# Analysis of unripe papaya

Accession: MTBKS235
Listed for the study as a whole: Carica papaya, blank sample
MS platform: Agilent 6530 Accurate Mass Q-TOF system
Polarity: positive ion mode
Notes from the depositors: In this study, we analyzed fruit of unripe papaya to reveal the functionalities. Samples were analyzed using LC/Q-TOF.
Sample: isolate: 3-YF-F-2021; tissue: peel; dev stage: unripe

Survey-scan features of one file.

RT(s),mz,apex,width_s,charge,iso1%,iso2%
1385,492.331,4.3e3,5,-,-,-
1387,922.010,7.0e4,21,1,20,-
1387,121.051,4.3e4,21,-,-,-
1394,122.053,3.7e3,20,-,-,-
1406,122.964,6.6e3,889,-,-,-
1407,922.010,6.8e4,21,-,-,-
1409,121.051,4.6e4,20,-,-,-
1409,923.012,1.4e4,21,-,-,-
1412,81.938,4.5e3,800,-,-,-
1415,158.967,4.2e3,73,-,-,-
1418,489.332,4.6e3,5,-,-,-
1419,191.163,5.0e3,6,-,-,-
1420,59.051,3.2e3,6,-,-,-
1424,163.075,4.5e3,7,-,-,-
1430,922.010,6.8e4,21,1,19,-
1430,121.051,5.3e4,21,-,-,-
1432,923.012,1.4e4,20,-,-,-
1435,491.347,6.7e3,4,1,31,-
1445,308.206,3.5e3,5,1,23,-
1448,922.010,6.7e4,20,-,-,-
1451,164.078,3.6e3,12,-,-,-
1451,121.051,5.5e4,20,-,-,-
1452,163.075,3.0e4,12,-,-,-
1452,261.109,1.9e4,12,-,-,-
1453,105.034,4.4e3,7,-,-,-
1465,59.050,1.0e4,6,-,-,-
1466,239.127,8.7e4,7,1,15,2
1466,163.075,6.9e4,7,1,12,1
1466,277.083,4.1e3,8,-,-,-
1466,77.039,3.3e3,6,-,-,-
1466,105.034,9.0e3,7,1,11,-
1466,261.109,4.9e4,8,1,15,-
1466,117.091,1.0e4,7,1,14,-
1467,284.185,3.5e3,7,-,-,-
1473,922.010,6.2e4,20,1,21,-
1473,121.051,4.8e4,20,-,-,-
1474,87.044,1.0e4,6,-,-,-
1474,205.143,2.2e4,6,1,13,-
1475,222.169,5.1e3,6,-,-,-
1494,922.010,6.2e4,20,1,20,-
1494,121.051,5.0e4,20,1,8,-
1494,228.195,2.5e4,15,1,16,-
1498,158.968,3.8e3,164,-,-,-
1499,274.274,8.2e4,4,1,18,-
1501,192.138,4.2e3,5,-,-,-
1506,230.247,8.2e3,5,1,18,-
1512,122.054,4.3e3,20,-,-,-
1515,922.010,6.3e4,21,1,20,-
1515,121.051,5.0e4,20,-,-,-
1523,122.053,3.9e3,20,-,-,-
1528,158.153,2.0e4,6,-,-,-
1530,115.076,5.4e3,6,-,-,-
1530,237.112,7.9e3,6,1,17,-
1535,121.051,4.9e4,20,-,-,-
1536,922.010,6.0e4,21,-,-,-
1555,923.012,1.2e4,20,-,-,-
1555,122.053,3.9e3,20,-,-,-
1557,922.010,6.1e4,20,-,-,-
1557,121.051,5.3e4,20,-,-,-
1562,258.242,4.5e3,4,1,21,-
1573,405.210,5.2e3,5,-,-,-
1573,432.237,4.1e3,5,-,-,-
1574,387.179,2.1e4,5,1,27,-
1574,404.206,2.0e4,5,-,-,-
1575,178.122,4.7e3,6,-,-,-
1577,923.012,1.2e4,20,-,-,-
1579,922.010,5.8e4,20,-,-,-
1579,121.051,5.4e4,20,1,8,-
1587,230.247,1.9e4,6,1,18,-
1593,122.053,4.3e3,20,-,-,-
1595,217.107,3.1e3,56,-,-,-
1599,922.010,5.9e4,20,1,21,-
1600,121.051,5.6e4,20,-,-,-
1615,122.053,4.2e3,20,-,-,-
1621,922.010,6.0e4,20,1,20,5
1621,121.051,5.6e4,20,-,-,-
1625,149.024,3.6e3,6,-,-,-
1625,177.054,5.0e3,6,-,-,-
1635,303.308,5.0e3,4,-,-,-
1636,302.305,2.0e4,5,-,-,-
1637,121.139,3.3e3,20,-,-,-
1638,327.008,5.8e3,9,-,-,-
1639,329.005,6.0e3,7,-,-,-
1640,122.053,4.5e3,20,-,-,-
1642,121.051,6.1e4,20,-,-,-
1642,922.010,5.9e4,20,1,21,-
1653,239.128,3.1e3,57,-,-,-
1662,122.054,4.7e3,20,-,-,-
1663,121.051,6.5e4,20,-,-,-
1663,922.010,5.9e4,20,1,21,-
1670,437.193,3.3e3,5,-,-,-
1671,433.241,6.1e3,5,1,22,-
1671,460.269,5.2e3,5,1,33,-
1671,415.211,2.6e4,5,1,27,6
1671,432.237,2.0e4,5,-,-,-
1671,460.267,4.6e3,6,-,-,-
1683,122.053,4.5e3,20,-,-,-
1684,121.051,7.3e4,20,-,-,-
1684,922.010,6.4e4,20,1,20,-
1685,129.127,1.2e4,5,-,-,-
1686,111.117,6.2e3,6,-,-,-
1686,199.168,3.4e3,6,-,-,-
1701,261.109,3.4e3,98,-,-,-
1705,121.051,6.7e4,20,1,7,-
1705,922.010,6.0e4,20,1,20,4
1722,199.169,2.9e4,6,-,-,-
1722,111.117,2.5e4,6,1,9,-
1722,69.070,5.3e3,6,-,-,-
1722,217.179,3.6e3,6,-,-,-
1723,200.172,4.3e3,5,-,-,-
1725,922.010,5.7e4,20,1,20,-
1727,121.051,6.5e4,20,1,7,-
1732,163.038,3.5e3,5,-,-,-
1736,532.347,7.5e3,5,1,31,-
1737,353.268,5.2e3,5,1,25,-
1737,537.302,4.1e3,6,-,-,-
1742,231.159,3.8e3,5,-,-,-
1743,195.102,9.4e3,5,-,-,-
1744,114.091,3.5e3,121,-,-,-
1747,122.054,5.1e3,20,-,-,-
1748,121.051,6.6e4,21,-,-,-
1748,922.010,5.9e4,21,1,21,-
1761,304.299,1.2e4,6,1,27,-
1766,221.118,3.7e3,6,-,-,-
1769,121.051,7.7e4,20,1,8,-
1769,922.010,6.0e4,20,1,21,-
1776,330.336,1.7e4,5,1,21,-
1782,239.129,3.2e3,102,-,-,-
1789,122.053,5.6e3,20,-,-,-
1790,922.010,5.6e4,21,1,20,-
1791,121.051,7.1e4,21,-,-,-
1792,149.059,3.8e3,6,-,-,-
1793,267.159,9.3e3,6,1,18,-
1805,704.514,6.3e3,7,1,44,-
1810,923.012,1.1e4,21,-,-,-
1811,122.053,5.6e3,20,-,-,-
1812,121.051,7.7e4,21,-,-,-
1812,922.010,5.6e4,21,-,-,-
1812,660.488,1.4e4,6,-,-,-
1813,661.492,5.4e3,7,1,32,-
1819,616.462,2.1e4,7,1,34,10
1825,572.436,2.5e4,7,1,34,7
1825,261.109,3.4e3,94,-,-,-
1828,239.129,3.2e3,25,-,-,-
1832,922.010,5.6e4,21,-,-,-
1832,528.410,3.0e4,7,1,31,7
1833,121.051,8.4e4,21,1,8,-
1833,923.012,1.1e4,21,-,-,-
1839,484.384,3.5e4,6,1,29,6
1839,467.357,3.3e3,6,-,-,-
1845,441.360,1.0e4,7,1,16,-
1846,440.358,3.6e4,7,-,-,-
1846,423.331,4.2e3,6,-,-,-
1851,379.304,6.6e3,7,1,29,-
1852,396.331,3.5e4,7,1,22,5
1854,327.077,8.6e3,6,-,-,-
1855,121.051,8.1e4,21,1,7,-
1855,922.010,5.6e4,21,1,20,-
1857,335.278,1.2e4,7,1,24,-
1858,352.305,2.4e4,7,-,-,-
1859,353.308,4.8e3,7,-,-,-
1859,308.279,1.3e4,7,1,22,-
1860,291.252,1.0e4,7,-,-,-
1864,247.226,1.0e4,7,-,-,-
1864,264.253,4.2e3,7,-,-,-
1868,261.109,3.2e3,56,-,-,-
1875,410.347,3.4e3,27,-,-,-
1876,121.051,9.5e4,20,1,7,-
1876,922.010,6.2e4,21,1,20,-
1884,332.330,6.3e3,5,1,32,-
1884,121.139,4.2e3,18,-,-,-
1886,284.331,1.2e4,11,1,24,-
1888,923.012,1.1e4,21,-,-,-
1896,922.010,6.2e4,21,-,-,-
1897,121.051,9.4e4,21,1,7,-
1899,261.242,4.3e3,22,-,-,-
1907,358.367,4.7e4,5,1,25,4
1913,121.139,4.7e3,15,-,-,-
1919,121.051,9.9e4,21,1,7,-
1919,922.010,5.7e4,21,1,20,-
1922,121.138,4.4e3,3,-,-,-
1928,163.075,6.2e3,13,1,15,-
1930,121.139,4.4e3,3,-,-,-
1933,121.139,4.6e3,4,-,-,-
1934,326.377,8.6e3,5,1,27,-
1939,922.010,5.8e4,21,-,-,-
1940,923.012,1.2e4,21,-,-,-
1940,121.051,9.7e4,21,1,7,-
1943,121.139,4.6e3,2,-,-,-
1943,239.130,3.1e3,3,-,-,-
1946,239.128,3.3e3,19,-,-,-
1950,261.110,3.5e3,166,-,-,-
1950,424.361,3.2e3,36,-,-,-
1951,228.227,3.5e3,4,-,-,-
1955,340.393,8.0e3,5,1,28,-
1956,226.097,8.4e3,6,-,-,-
1961,279.159,3.8e4,3,-,-,-
1962,121.051,1.1e5,21,-,-,-
1962,922.010,6.2e4,21,1,20,-
1962,149.023,2.4e4,6,-,-,-
